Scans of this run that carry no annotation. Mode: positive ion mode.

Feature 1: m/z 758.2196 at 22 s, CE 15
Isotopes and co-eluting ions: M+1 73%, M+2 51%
mass: [147.0664,207.0316,221.0844,266.9984,281.0512,282.0520,326.9655,341.0171,355.0707,415.0311]
rel: [18.6,16.2,30.1,14.2,100.0,33.7,18.7,31.7,15.6,13.4]

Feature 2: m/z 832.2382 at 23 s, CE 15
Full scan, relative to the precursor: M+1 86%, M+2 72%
mass: [147.0667,221.0849,266.9962,267.0025,281.0511,341.0193,355.0694,356.0682,357.0698,415.0358]
rel: [15.3,45.4,21.1,16.0,85.6,21.0,100.0,29.2,15.3,18.3]

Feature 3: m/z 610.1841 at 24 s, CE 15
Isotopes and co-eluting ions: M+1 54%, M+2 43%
mass: [147.0662,221.0848,266.9990,268.0010,268.9973,281.0509,282.0502,355.0700,356.0700,400.9893]
rel: [23.6,63.6,64.2,16.0,14.0,49.8,17.7,100.0,37.5,28.5]

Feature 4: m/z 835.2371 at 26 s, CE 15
mass: [221.0827,267.0005,281.0516,282.0495,283.0508,355.0635,355.0714,356.0706,357.0681,358.0649]
rel: [32.0,41.7,100.0,29.3,42.6,30.1,47.2,85.0,84.8,42.5]

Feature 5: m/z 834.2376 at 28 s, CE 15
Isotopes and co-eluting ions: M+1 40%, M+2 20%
mass: [147.0652,221.0852,267.0020,281.0521,282.0489,341.0154,355.0693,356.0695,357.0728,834.2371]
rel: [35.7,46.7,33.0,77.1,27.8,42.7,100.0,58.2,38.1,38.7]

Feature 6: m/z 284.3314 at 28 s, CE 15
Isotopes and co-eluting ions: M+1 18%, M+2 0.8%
mass: [137.1071,140.0675,152.1080,164.1095,182.0952,188.1433,211.0101,240.2312,250.9676,284.3306]
rel: [5.1,5.8,4.4,4.5,4.7,5.1,5.1,5.8,6.0,100.0]

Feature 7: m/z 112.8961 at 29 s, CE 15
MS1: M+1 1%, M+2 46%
mass: [103.8678]
rel: [100.0]

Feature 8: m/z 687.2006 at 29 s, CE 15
mass: [207.0321,209.0301,221.0838,223.0880,341.0176,342.0208,343.0147,344.0179,355.0709,431.0865]
rel: [40.8,48.2,41.6,50.2,93.0,100.0,96.7,49.6,66.8,77.2]

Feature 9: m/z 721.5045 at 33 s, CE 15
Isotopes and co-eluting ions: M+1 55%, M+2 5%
mass: [114.8941,149.0543,237.9208,262.7619,418.7348,471.2226,484.1588,570.2149,572.7084,655.4547]
rel: [100.0,62.9,75.8,67.7,54.8,72.6,72.6,62.9,59.7,54.8]

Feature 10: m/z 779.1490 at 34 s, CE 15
mass: [112.8945,172.8566,178.8744,401.6571,433.6637,471.1375,481.4206,513.1384,682.2549,779.1475]
rel: [13.5,12.5,9.4,16.1,9.4,9.4,9.1,14.8,10.7,100.0]

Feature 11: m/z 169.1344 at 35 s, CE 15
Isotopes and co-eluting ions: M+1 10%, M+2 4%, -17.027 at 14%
mass: [160.8046]
rel: [100.0]

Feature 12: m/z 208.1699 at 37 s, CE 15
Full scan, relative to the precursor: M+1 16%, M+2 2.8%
mass: [149.0851,150.0926,162.0914,176.1080,177.1153,178.1218,192.1389,193.1452,193.1521,208.1696]
rel: [4.4,3.6,20.0,19.7,14.8,41.5,100.0,44.7,12.3,73.2]

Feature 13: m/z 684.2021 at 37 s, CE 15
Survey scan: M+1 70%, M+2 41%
mass: [147.0667,207.0327,221.0844,266.9996,341.0184,342.0187,343.0172,355.0695,429.0903,430.0883]
rel: [34.2,35.3,36.8,22.9,100.0,23.8,27.6,32.4,41.0,27.4]

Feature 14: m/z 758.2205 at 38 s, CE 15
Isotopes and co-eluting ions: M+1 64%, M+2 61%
mass: [147.0661,207.0331,221.0848,266.9989,281.0512,282.0524,283.0474,341.0180,342.0190,415.0370]
rel: [30.2,20.1,29.8,23.7,100.0,34.1,18.1,43.4,17.3,26.0]

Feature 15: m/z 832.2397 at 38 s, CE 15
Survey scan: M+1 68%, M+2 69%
mass: [147.0669,221.0847,266.9999,281.0505,282.0517,326.9664,341.0159,355.0697,356.0723,415.0386]
rel: [21.4,45.4,24.5,55.1,32.5,16.7,25.7,100.0,32.9,14.3]

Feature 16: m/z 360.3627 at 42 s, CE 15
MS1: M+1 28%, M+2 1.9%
mass: [119.0864,214.9411,218.1550,234.1264,268.2947,268.3019,269.2978,269.3051,270.7679,360.3616]
rel: [8.1,10.0,4.0,3.6,31.6,71.2,6.6,7.3,8.3,100.0]

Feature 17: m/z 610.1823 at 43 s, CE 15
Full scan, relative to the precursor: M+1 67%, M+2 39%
mass: [147.0668,221.0845,266.9970,267.0038,281.0508,355.0683,356.0668,400.9892,401.9845,402.9808]
rel: [18.4,55.5,37.2,40.2,55.6,100.0,38.2,15.3,14.8,14.6]

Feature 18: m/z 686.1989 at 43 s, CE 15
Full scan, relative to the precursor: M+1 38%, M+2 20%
mass: [147.0665,207.0331,221.0859,266.9992,324.9851,341.0182,342.0207,343.0152,356.0693,430.0890]
rel: [27.4,66.5,63.9,43.6,19.1,100.0,54.9,53.2,35.3,29.4]

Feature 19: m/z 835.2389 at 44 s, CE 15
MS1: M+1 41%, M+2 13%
mass: [221.0841,267.0004,281.0474,281.0547,282.0498,283.0512,343.0121,355.0717,356.0717,357.0692]
rel: [63.8,59.4,41.2,51.0,64.1,70.4,42.0,86.6,75.9,100.0]

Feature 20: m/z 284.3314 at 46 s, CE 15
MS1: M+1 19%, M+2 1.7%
mass: [152.8285,164.9899,170.1207,178.9675,200.1127,229.0698,250.9718,267.0182,270.2809,284.3309]
rel: [4.7,4.5,4.3,3.6,5.4,3.6,4.8,8.4,4.0,100.0]

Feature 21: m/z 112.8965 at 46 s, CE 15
mass: [101.5280]
rel: [100.0]

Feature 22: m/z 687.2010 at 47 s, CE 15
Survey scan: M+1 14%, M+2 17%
mass: [207.0327,221.0823,341.0209,342.0183,343.0131,344.0109,344.0191,357.0671,430.0850,431.0859]
rel: [40.6,49.0,42.8,77.1,76.9,40.8,41.9,44.6,64.0,100.0]

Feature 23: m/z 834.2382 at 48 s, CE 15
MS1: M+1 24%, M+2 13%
mass: [221.0856,281.0511,282.0511,283.0478,341.0161,342.0185,355.0700,356.0722,357.0686,834.2346]
rel: [48.3,66.2,45.0,22.6,31.0,25.6,100.0,67.4,43.3,23.2]

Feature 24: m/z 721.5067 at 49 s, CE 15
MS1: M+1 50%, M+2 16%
mass: [114.8938,146.9437,281.0493,299.1790,423.8510,573.7235,580.7451,645.3054,646.8484,721.5143]
rel: [100.0,39.0,33.0,33.0,39.8,34.7,33.9,35.6,34.7,56.7]

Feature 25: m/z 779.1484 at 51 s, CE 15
mass: [185.0980,274.7850,315.1416,452.3761,509.4435,523.3920,546.5560,620.4885,779.1441,779.1588]
rel: [14.7,13.6,18.6,13.6,15.1,18.1,20.7,15.1,62.7,100.0]

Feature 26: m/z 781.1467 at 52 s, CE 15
mass: [112.8975,176.8772,201.9347,256.2684,509.4535,523.4693,537.4841,712.8475,772.0461,781.1417]
rel: [37.6,20.4,13.9,15.5,33.5,13.9,23.4,18.0,19.6,100.0]

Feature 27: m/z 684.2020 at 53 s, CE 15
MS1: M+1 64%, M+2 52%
mass: [147.0666,207.0331,221.0840,266.9993,281.0513,341.0113,341.0188,342.0186,355.0693,429.0862]
rel: [28.9,39.9,51.0,27.8,29.7,30.8,100.0,44.9,47.9,65.8]

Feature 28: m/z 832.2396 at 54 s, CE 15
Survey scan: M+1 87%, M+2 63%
mass: [147.0667,221.0840,266.9990,281.0524,282.0548,326.9687,341.0223,355.0694,356.0703,400.9884]
rel: [29.8,32.3,29.6,69.6,19.3,15.8,16.1,100.0,33.1,18.8]

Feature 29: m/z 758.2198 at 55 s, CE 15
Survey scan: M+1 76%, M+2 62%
mass: [147.0645,147.0689,207.0331,221.0850,281.0508,282.0506,326.9650,341.0189,355.0677,429.0875]
rel: [10.5,9.8,13.5,19.5,100.0,25.6,12.0,50.6,15.6,19.0]

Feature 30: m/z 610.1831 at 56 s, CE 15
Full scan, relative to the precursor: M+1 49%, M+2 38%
mass: [147.0673,221.0844,266.9988,267.9972,281.0508,282.0517,355.0698,356.0715,357.0639,400.9830]
rel: [15.9,47.7,48.7,10.2,62.7,10.3,100.0,27.8,16.0,19.6]

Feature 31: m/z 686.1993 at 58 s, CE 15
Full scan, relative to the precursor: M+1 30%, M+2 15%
mass: [147.0668,207.0328,221.0837,281.0517,341.0197,342.0146,342.0226,343.0153,429.0885,431.0878]
rel: [54.3,54.6,54.2,38.4,100.0,36.5,34.1,92.4,47.9,54.5]

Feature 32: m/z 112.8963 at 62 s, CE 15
mass: [105.9769]
rel: [100.0]

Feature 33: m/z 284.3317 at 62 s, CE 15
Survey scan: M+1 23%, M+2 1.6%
mass: [116.9176,123.0482,135.0792,156.1169,222.8673,250.9667,251.9693,256.1635,268.3020,284.3316]
rel: [21.6,5.7,7.9,8.8,5.8,6.7,6.0,5.1,6.1,100.0]

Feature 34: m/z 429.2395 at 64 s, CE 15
mass: [147.0652,283.1660,309.2750,311.2922,311.3005,311.6729,312.2890,312.3007,325.9873,341.0135]
rel: [25.3,59.1,36.4,53.4,100.0,29.2,46.5,34.7,25.5,46.1]

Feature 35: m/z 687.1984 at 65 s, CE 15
mass: [221.0865,267.9995,268.9955,281.0529,341.0173,342.0158,343.0168,344.0159,356.0692,431.0809]
rel: [33.9,20.5,29.6,22.3,31.5,55.6,100.0,33.4,27.6,32.6]

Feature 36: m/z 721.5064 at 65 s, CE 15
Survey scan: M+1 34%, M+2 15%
mass: [112.8973,114.8944,242.1327,257.2500,399.0526,438.1937,493.2701,520.6891,668.2165,721.4988]
rel: [60.6,52.6,100.0,51.3,52.6,50.0,52.6,84.7,47.4,67.8]

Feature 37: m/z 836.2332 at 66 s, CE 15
mass: [207.0326,221.0837,222.0865,223.0790,223.0851,264.7028,281.0504,344.0148,356.0729,357.0714]
rel: [21.0,32.9,17.5,15.3,14.5,100.0,19.7,16.8,15.1,17.5]

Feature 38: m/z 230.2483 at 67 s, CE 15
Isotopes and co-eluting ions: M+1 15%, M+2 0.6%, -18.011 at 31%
mass: [121.0687,155.0616,173.0733,173.1018,174.1254,176.1200,201.0500,213.0706,216.0745,218.1580]
rel: [100.0,75.7,64.8,70.3,70.3,78.1,78.4,94.6,56.7,89.2]

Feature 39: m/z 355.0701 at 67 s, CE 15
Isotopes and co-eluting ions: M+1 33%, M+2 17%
mass: [136.9534,160.9028,165.1723,178.9650,193.0373,250.9656,252.9654,266.9976,268.0018,324.9900]
rel: [20.7,34.3,22.9,22.9,27.1,69.8,35.7,100.0,34.8,20.3]

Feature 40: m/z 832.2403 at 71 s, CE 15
mass: [147.0675,207.0323,221.0858,266.9997,281.0450,281.0508,282.0535,341.0183,355.0705,356.0715]
rel: [20.0,21.3,53.2,19.0,16.0,51.7,26.5,19.2,100.0,43.1]

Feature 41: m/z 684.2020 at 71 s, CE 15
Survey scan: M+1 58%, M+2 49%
mass: [147.0653,207.0340,221.0854,266.9992,281.0515,341.0170,342.0179,355.0689,429.0874,430.0883]
rel: [18.7,28.9,41.7,26.4,25.5,100.0,30.8,38.8,54.1,24.4]

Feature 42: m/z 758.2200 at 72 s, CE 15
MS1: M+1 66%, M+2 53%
mass: [147.0655,207.0340,221.0846,281.0515,282.0517,341.0191,355.0693,415.0356,429.0872,758.2177]
rel: [17.3,13.1,27.2,100.0,39.8,30.0,20.0,16.7,14.3,13.7]

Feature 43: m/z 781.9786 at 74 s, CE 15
mass: [159.0656,202.1058,216.1247,217.1253,242.1377,285.1831,485.2888,675.4254,781.9675,781.9863]
rel: [21.5,24.4,30.2,15.9,16.5,13.8,14.2,30.7,39.5,100.0]

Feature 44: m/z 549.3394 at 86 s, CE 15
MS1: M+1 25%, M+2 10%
mass: [549.3393]
rel: [100.0]

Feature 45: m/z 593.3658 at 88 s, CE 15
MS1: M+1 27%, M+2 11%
mass: [593.3655]
rel: [100.0]

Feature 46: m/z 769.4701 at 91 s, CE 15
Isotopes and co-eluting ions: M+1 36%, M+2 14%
mass: [768.5004,768.5323,769.4694,769.5316]
rel: [0.8,0.8,100.0,0.6]

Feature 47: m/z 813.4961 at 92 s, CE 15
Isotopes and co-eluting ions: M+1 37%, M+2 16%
mass: [647.4947,813.4958]
rel: [1.1,100.0]

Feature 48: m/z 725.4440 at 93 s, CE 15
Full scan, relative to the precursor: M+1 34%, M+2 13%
mass: [113.0625,133.0865,174.8833,313.2743,356.2902,557.2563,671.3079,686.4387,717.5031,725.4428]
rel: [0.6,1.1,0.6,0.5,0.8,0.5,0.6,0.6,0.8,100.0]

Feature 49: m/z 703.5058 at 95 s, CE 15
mass: [102.1201,117.0904,124.0814,133.0855,177.1082,177.1132,595.0023,645.2319,696.0009,703.5101]
rel: [26.2,37.9,38.4,100.0,53.9,27.1,27.9,26.2,34.7,67.3]

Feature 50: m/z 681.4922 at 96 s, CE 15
mass: [110.0725,147.0641,207.0327,266.9981,281.0517,324.9859,341.0170,355.0720,429.0905,430.0901]
rel: [10.1,11.4,28.0,20.4,27.4,10.1,100.0,14.8,27.9,15.0]

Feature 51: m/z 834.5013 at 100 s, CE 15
mass: [125.0006,184.0741,185.0773,186.0784,832.5828]
rel: [5.7,100.0,8.2,1.4,1.5]

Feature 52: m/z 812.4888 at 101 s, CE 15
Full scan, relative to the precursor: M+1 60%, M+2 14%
mass: [125.0006,184.0741,185.0772,186.0784,810.5967,812.4838]
rel: [7.3,100.0,13.6,4.0,2.1,1.6]

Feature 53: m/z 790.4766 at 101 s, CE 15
mass: [125.0006,184.0738,185.0720,185.0771,669.4932]
rel: [7.5,100.0,1.1,2.6,1.0]

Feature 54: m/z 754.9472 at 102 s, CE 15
mass: [124.9972,125.0025,147.0651,184.0743,185.0731,281.0504,326.9639,341.0167,341.0247,355.0677]
rel: [4.3,4.1,6.5,100.0,3.1,16.5,5.1,8.7,3.2,4.1]

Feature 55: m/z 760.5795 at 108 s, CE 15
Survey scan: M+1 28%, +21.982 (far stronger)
mass: [125.0007,184.0742,184.1301,185.0772,186.0781,760.5789]
rel: [6.4,100.0,1.1,11.6,2.5,9.5]

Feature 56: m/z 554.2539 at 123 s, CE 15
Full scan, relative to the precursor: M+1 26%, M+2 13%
mass: [163.9794,429.2238,500.2227,518.2319,519.2360,536.2415,537.2395,537.2526,538.2484,554.2532]
rel: [3.2,3.5,5.4,20.5,5.6,47.3,5.1,5.7,4.1,100.0]

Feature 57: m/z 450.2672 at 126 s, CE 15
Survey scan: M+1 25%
mass: [105.0706,107.0867,119.0859,126.0225,133.1021,135.1177,147.1172,161.1333,177.1277,450.2658]
rel: [65.5,52.4,53.7,100.0,49.1,63.5,96.2,89.3,67.4,56.9]

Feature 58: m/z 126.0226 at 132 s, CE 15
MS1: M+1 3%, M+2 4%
mass: [101.0375,101.0413,102.0472,110.0851,115.0567]
rel: [9.0,25.0,100.0,18.2,17.0]

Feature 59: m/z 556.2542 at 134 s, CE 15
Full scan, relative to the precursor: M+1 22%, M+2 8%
mass: [188.0699,430.2241,502.2202,519.2320,520.2336,537.2457,538.2251,538.2424,539.2397,556.2535]
rel: [8.7,5.6,5.9,13.2,22.6,28.6,5.1,30.3,7.6,100.0]

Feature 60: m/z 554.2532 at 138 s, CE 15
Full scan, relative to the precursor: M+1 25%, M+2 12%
mass: [163.9785,428.2274,429.2307,500.2213,518.2319,519.2342,536.2421,537.2462,538.2433,554.2517]
rel: [7.1,7.8,6.3,7.1,23.2,5.8,44.2,11.4,6.4,100.0]

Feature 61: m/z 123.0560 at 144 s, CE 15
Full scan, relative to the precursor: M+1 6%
mass: [105.0442,105.0698,106.0294,123.0554]
rel: [2.1,2.1,5.2,100.0]

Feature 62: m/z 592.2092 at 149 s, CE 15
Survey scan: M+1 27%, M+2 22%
mass: [554.2478,592.2097]
rel: [1.0,100.0]

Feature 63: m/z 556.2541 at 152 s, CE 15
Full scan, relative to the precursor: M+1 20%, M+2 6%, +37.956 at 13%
mass: [412.2324,430.2431,431.2444,501.2232,502.2213,519.2336,520.2318,537.2508,538.2424,556.2537]
rel: [22.1,28.5,22.1,27.1,45.0,46.8,72.4,32.7,60.5,100.0]

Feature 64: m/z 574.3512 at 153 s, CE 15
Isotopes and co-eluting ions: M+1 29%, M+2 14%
mass: [170.0860,184.0768,188.0693,337.2581,433.1941,451.3290,451.3436,452.3363,541.3456,574.3521]
rel: [4.9,5.5,8.8,9.9,4.7,100.0,13.2,22.1,4.7,28.2]

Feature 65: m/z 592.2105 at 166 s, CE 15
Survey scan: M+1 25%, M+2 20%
mass: [591.2037,592.2101]
rel: [0.5,100.0]

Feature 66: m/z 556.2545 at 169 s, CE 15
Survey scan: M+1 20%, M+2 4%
mass: [412.2327,429.2399,430.2430,501.2216,502.2224,519.2347,520.2320,537.2477,538.2424,556.2523]
rel: [45.6,42.4,71.7,38.8,82.7,60.4,91.7,49.5,76.7,100.0]

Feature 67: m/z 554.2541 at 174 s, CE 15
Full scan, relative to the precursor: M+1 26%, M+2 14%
mass: [411.2292,429.2399,430.2428,500.2227,501.2250,518.2330,519.2363,536.2432,537.2476,554.2537]
rel: [65.0,100.0,23.1,78.3,21.3,94.4,29.5,75.6,22.9,96.9]

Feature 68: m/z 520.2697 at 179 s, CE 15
mass: [104.1080,125.0003,148.0047,166.0629,184.0741,185.0772,377.2452,395.2552,484.2490,502.2603]
rel: [12.3,18.3,15.1,3.9,100.0,4.2,3.1,10.4,8.5,7.9]

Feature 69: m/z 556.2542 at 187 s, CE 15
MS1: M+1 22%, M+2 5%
mass: [412.2323,413.2296,430.2444,431.2388,501.2262,502.2210,519.2369,520.2330,538.2418,556.2541]
rel: [51.6,48.0,71.1,57.7,58.9,73.1,74.2,100.0,64.6,87.9]

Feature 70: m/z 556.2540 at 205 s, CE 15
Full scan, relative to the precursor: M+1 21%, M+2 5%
mass: [430.2434,431.2459,501.2218,502.2277,519.2348,520.2296,520.2399,537.2466,538.2449,556.2556]
rel: [47.8,38.2,31.3,40.1,48.6,33.2,40.2,54.2,67.4,100.0]

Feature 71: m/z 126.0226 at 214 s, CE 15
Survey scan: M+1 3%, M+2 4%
mass: [100.0337,101.0417,102.0468,102.0501,102.8847,103.0528,103.1152,114.0510,116.0622]
rel: [34.2,20.0,100.0,31.6,9.6,20.6,19.4,23.0,27.8]

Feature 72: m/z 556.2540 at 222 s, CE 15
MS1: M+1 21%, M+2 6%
mass: [412.2346,413.2289,431.2403,501.2295,502.2238,519.2327,520.2326,537.2469,538.2420,556.2540]
rel: [43.5,35.1,57.2,40.8,70.5,46.2,100.0,49.7,84.0,91.2]

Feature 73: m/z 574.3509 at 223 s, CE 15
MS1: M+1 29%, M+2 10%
mass: [104.1081,142.0796,227.1424,266.9969,327.1110,433.1739,435.1962,451.1848,451.3314,574.3505]
rel: [42.0,41.3,41.3,39.5,37.7,46.3,50.0,46.3,100.0,88.1]

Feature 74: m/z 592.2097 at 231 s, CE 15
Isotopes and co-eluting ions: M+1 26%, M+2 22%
mass: [554.2528,592.2098]
rel: [0.5,100.0]

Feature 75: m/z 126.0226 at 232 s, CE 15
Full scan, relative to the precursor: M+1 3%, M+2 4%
mass: [102.0458,102.0506,102.0947,115.0559]
rel: [85.9,100.0,13.3,15.8]

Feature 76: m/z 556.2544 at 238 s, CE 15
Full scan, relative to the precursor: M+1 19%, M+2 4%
mass: [412.2335,430.2428,431.2387,501.2257,502.2221,519.2401,520.2311,537.2474,538.2474,556.2548]
rel: [43.7,73.9,51.5,53.1,67.1,50.2,100.0,60.4,48.2,95.7]

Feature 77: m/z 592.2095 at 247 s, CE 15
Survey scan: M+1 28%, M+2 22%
mass: [592.2102]
rel: [100.0]

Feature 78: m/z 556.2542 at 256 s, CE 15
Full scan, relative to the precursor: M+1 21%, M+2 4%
mass: [412.2336,430.2432,431.2405,501.2268,502.2277,519.2361,520.2338,537.2473,538.2444,556.2557]
rel: [53.8,71.3,65.0,62.0,51.0,70.4,96.5,46.3,71.6,100.0]

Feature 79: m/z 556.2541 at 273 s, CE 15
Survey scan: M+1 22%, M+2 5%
mass: [413.2301,430.2434,431.2397,501.2251,502.2219,519.2364,520.2318,537.2467,538.2441,556.2543]
rel: [49.5,66.8,63.9,60.0,91.2,60.7,100.0,58.3,92.3,95.7]

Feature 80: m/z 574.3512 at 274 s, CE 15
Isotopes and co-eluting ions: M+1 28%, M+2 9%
mass: [135.1202,183.1173,184.0742,201.1187,203.7959,309.2582,337.2526,451.3235,451.3316,574.3564]
rel: [27.9,21.8,92.4,22.2,60.4,22.9,22.2,40.1,100.0,45.0]

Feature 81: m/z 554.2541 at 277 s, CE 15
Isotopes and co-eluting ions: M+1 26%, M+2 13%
mass: [411.2292,429.2401,430.2437,500.2220,501.2263,518.2327,519.2349,536.2433,537.2471,554.2536]
rel: [49.9,83.1,22.1,68.2,19.8,97.8,28.8,86.6,24.3,100.0]

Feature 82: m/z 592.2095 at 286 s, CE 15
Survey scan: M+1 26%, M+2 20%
mass: [554.2530,592.2099]
rel: [0.9,100.0]

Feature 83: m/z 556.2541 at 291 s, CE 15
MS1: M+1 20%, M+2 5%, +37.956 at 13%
mass: [412.2311,413.2303,430.2440,501.2258,502.2211,519.2361,520.2268,537.2485,538.2419,556.2556]
rel: [46.3,48.5,54.0,51.2,75.0,53.3,39.5,42.3,85.8,100.0]

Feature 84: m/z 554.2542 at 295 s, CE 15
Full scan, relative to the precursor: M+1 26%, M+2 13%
mass: [411.2296,429.2404,430.2438,500.2214,501.2246,518.2323,519.2358,536.2435,537.2457,554.2526]
rel: [45.4,75.9,17.2,62.1,19.0,81.4,23.0,78.4,22.2,100.0]

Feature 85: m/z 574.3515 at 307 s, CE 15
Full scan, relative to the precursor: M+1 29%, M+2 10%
mass: [146.0624,159.1186,184.0757,185.1012,188.0690,188.0739,451.3331,452.3338,525.2856,574.3511]
rel: [26.5,26.3,39.9,19.7,17.4,55.0,94.7,28.5,20.8,100.0]

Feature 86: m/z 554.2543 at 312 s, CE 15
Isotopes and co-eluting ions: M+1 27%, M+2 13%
mass: [411.2291,429.2393,430.2444,500.2225,501.2245,518.2325,519.2358,536.2432,537.2456,554.2535]
rel: [54.0,75.0,18.8,68.8,19.3,86.8,23.6,73.2,18.4,100.0]

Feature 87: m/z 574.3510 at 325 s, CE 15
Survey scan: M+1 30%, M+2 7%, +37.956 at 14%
mass: [131.0873,145.0987,173.1329,183.1236,184.0739,188.0701,398.2947,451.3370,482.5631,564.5730]
rel: [83.3,75.9,72.1,96.7,77.1,75.9,86.0,69.2,100.0,77.2]

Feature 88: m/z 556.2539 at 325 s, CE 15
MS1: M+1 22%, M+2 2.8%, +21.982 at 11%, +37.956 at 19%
mass: [430.2406,431.2462,501.2205,502.2194,519.2300,520.2216,520.2354,537.2471,538.2440,556.2488]
rel: [60.6,27.8,48.8,33.6,31.8,29.3,53.2,55.9,71.7,100.0]

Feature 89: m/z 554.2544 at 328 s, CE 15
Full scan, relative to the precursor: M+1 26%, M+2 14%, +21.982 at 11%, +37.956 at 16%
mass: [411.2296,429.2399,430.2426,500.2227,501.2264,518.2319,519.2349,536.2432,537.2436,554.2534]
rel: [37.1,68.0,14.5,54.9,19.3,69.6,15.5,78.6,17.4,100.0]

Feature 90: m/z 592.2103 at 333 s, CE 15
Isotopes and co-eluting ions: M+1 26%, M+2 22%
mass: [145.1019,554.2477,592.2101]
rel: [0.5,0.7,100.0]

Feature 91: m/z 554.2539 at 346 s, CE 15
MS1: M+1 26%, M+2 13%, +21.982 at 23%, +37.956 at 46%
mass: [411.2318,429.2400,500.2124,500.2242,501.2272,518.2324,519.2350,536.2427,537.2449,554.2522]
rel: [33.1,53.9,17.8,33.3,14.9,61.5,15.0,61.1,20.2,100.0]

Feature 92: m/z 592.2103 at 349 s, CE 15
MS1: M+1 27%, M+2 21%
mass: [592.2109]
rel: [100.0]

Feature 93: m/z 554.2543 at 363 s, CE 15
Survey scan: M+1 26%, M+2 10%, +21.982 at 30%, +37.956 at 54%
mass: [148.0045,313.2735,411.2313,429.2398,429.2559,500.2152,518.2340,536.2452,537.2499,554.2516]
rel: [27.0,39.3,42.4,49.0,34.6,36.3,47.4,74.8,25.7,100.0]

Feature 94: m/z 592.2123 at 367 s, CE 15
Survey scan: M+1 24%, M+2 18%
mass: [124.0831,126.0218,149.1337,505.2331,554.2486,592.2130]
rel: [0.5,1.1,0.8,0.9,1.3,100.0]

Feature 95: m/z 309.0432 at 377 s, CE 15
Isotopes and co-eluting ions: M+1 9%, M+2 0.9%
mass: [127.0979,142.0785,179.1048,179.1191,181.0089,197.1354,201.1063,209.1382,293.1263,294.2565]
rel: [59.6,100.0,56.6,50.5,89.9,53.5,48.5,49.5,45.5,62.6]

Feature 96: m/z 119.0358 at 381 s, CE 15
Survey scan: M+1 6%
mass: [118.0644,119.0347,119.0861]
rel: [51.6,100.0,90.3]

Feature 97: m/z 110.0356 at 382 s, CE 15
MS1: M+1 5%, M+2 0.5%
mass: [106.1110]
rel: [100.0]

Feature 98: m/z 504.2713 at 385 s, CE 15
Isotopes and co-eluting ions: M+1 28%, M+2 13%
mass: [252.1404,255.0675,331.0855,404.2264,422.2369,424.2509,486.2459,486.2610,487.2493,504.2717]
rel: [0.8,1.1,1.0,1.4,0.9,0.9,1.2,0.9,1.5,100.0]

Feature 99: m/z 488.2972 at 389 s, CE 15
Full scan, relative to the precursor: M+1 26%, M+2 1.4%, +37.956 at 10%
mass: [209.1320,302.1731,390.2600,413.2654,414.2695,434.2477,452.2735,470.2865,471.2934,488.2966]
rel: [0.7,0.9,1.9,12.8,4.4,1.5,1.5,11.2,4.0,100.0]

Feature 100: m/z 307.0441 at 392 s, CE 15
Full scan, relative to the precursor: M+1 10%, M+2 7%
mass: [149.0946,152.0688,153.0697,156.0326,186.0942,201.1185,201.1273,213.1626,242.1187,272.1635]
rel: [86.0,100.0,94.9,61.2,84.5,61.5,72.5,75.5,63.3,83.5]

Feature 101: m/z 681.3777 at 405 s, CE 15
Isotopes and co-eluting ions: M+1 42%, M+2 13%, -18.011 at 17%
mass: [120.0811,126.0230,209.1322,227.1463,319.2417,337.2517,341.0161,462.2675,463.2715,486.2654]
rel: [21.7,13.4,12.3,10.4,19.1,53.6,19.3,100.0,31.2,10.4]

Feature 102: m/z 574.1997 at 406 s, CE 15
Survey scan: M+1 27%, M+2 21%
mass: [120.0819,121.0853,155.0912,166.0337,166.0867,376.4574,500.2141,536.2291,536.2483,574.2004]
rel: [16.1,2.0,1.0,0.9,5.0,1.0,0.8,1.1,0.8,100.0]

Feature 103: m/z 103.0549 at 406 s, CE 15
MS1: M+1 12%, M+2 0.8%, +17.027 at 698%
mass: [103.0553]
rel: [100.0]

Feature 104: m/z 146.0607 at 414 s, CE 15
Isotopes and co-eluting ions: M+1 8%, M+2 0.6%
mass: [115.0524,116.0497,116.0586,117.0575,118.0647,118.0688,119.0690,119.0780,144.0789,146.0615]
rel: [8.5,10.0,9.1,47.8,100.0,42.4,19.9,12.7,11.5,10.9]

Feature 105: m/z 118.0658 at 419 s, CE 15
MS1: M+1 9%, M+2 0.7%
mass: [103.0527,103.0586,118.0658]
rel: [100.0,86.5,54.1]

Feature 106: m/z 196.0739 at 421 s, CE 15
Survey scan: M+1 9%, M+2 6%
mass: [109.0780,112.0249,115.0536,116.1174,123.0542,137.1090,137.1681,165.0679,172.7979,196.0769]
rel: [18.7,18.7,24.3,18.7,19.6,21.7,28.2,34.8,20.9,100.0]

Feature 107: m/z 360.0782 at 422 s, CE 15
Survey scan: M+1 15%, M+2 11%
mass: [108.0125,170.0479,190.9880,273.0108,274.0163,286.0408,287.0409,287.0463,288.0383,322.0821]
rel: [5.8,8.8,27.2,30.2,6.8,100.0,6.1,11.6,10.4,7.0]

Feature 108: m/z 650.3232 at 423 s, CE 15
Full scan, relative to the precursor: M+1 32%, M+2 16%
mass: [102.0923,528.2864,528.2994,532.2112,563.2578,650.3237]
rel: [7.0,0.9,1.0,0.8,2.1,100.0]

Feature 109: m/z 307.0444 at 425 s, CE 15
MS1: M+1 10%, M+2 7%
mass: [136.0673,155.1202,175.0062,216.1273,223.0564,227.1853,258.8410,279.8033,285.2292,307.0464]
rel: [92.3,60.4,97.5,95.6,87.7,76.9,60.0,72.5,60.4,100.0]

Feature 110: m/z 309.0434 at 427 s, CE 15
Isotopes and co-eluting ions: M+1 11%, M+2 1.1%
mass: [110.0611,123.0529,133.1055,133.8558,149.0969,195.1116,195.1463,236.1651,253.1510,259.1374]
rel: [62.6,100.0,60.5,64.0,74.7,97.4,73.3,58.6,94.9,64.1]

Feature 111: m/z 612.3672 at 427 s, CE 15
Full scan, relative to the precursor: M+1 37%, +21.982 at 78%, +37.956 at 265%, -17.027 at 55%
mass: [102.0921,366.1518,487.3532,488.3567,490.2340,491.2347,535.2850,594.3572,595.3571,612.3675]
rel: [7.6,3.0,29.1,10.8,3.9,2.8,4.0,7.6,4.4,100.0]

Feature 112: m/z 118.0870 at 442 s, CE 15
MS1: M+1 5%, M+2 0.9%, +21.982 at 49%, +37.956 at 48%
mass: [103.0554,106.9004,110.1455,113.1161,118.0872]
rel: [1.0,0.7,1.2,0.7,100.0]

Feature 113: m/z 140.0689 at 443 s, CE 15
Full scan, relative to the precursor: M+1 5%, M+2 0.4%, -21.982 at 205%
mass: [115.0559,121.0412,126.0504,127.1670,140.0702]
rel: [100.0,42.6,40.4,39.7,70.0]

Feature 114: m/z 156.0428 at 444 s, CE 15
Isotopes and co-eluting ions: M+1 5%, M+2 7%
mass: [112.0540,115.0574,117.0717,129.0639,129.0694,130.0665,141.0700,156.0444]
rel: [28.6,82.5,30.2,38.1,52.2,39.7,39.7,100.0]

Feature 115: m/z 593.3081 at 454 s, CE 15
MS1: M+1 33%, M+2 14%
mass: [180.1021,285.1590,343.1656,344.1721,345.1759,413.2343,468.2512,469.2554,470.2610,593.3096]
rel: [11.7,23.1,73.8,100.0,28.3,9.0,21.1,7.6,9.2,12.0]

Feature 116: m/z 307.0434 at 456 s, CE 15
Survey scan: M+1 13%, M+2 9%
mass: [105.0699,119.0857,121.0683,128.0636,131.0510,171.0681,190.1412,216.0875,262.1765,292.1830]
rel: [100.0,76.8,65.9,71.1,56.1,57.3,56.1,54.9,75.5,58.5]

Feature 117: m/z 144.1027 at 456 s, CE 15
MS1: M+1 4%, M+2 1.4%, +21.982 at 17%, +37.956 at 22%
mass: [101.0385,101.0989,101.9269,129.1379,144.1007,144.1051]
rel: [16.7,21.5,21.5,17.9,67.4,100.0]

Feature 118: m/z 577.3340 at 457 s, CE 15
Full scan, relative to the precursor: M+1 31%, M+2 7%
mass: [213.1286,266.9995,281.0477,449.2852,455.2912,456.2781,472.3135,498.9068,536.3183,577.3298]
rel: [4.5,6.0,4.4,4.9,53.3,4.5,7.2,4.3,4.5,100.0]

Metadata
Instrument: Waters SYNAPT G2-S
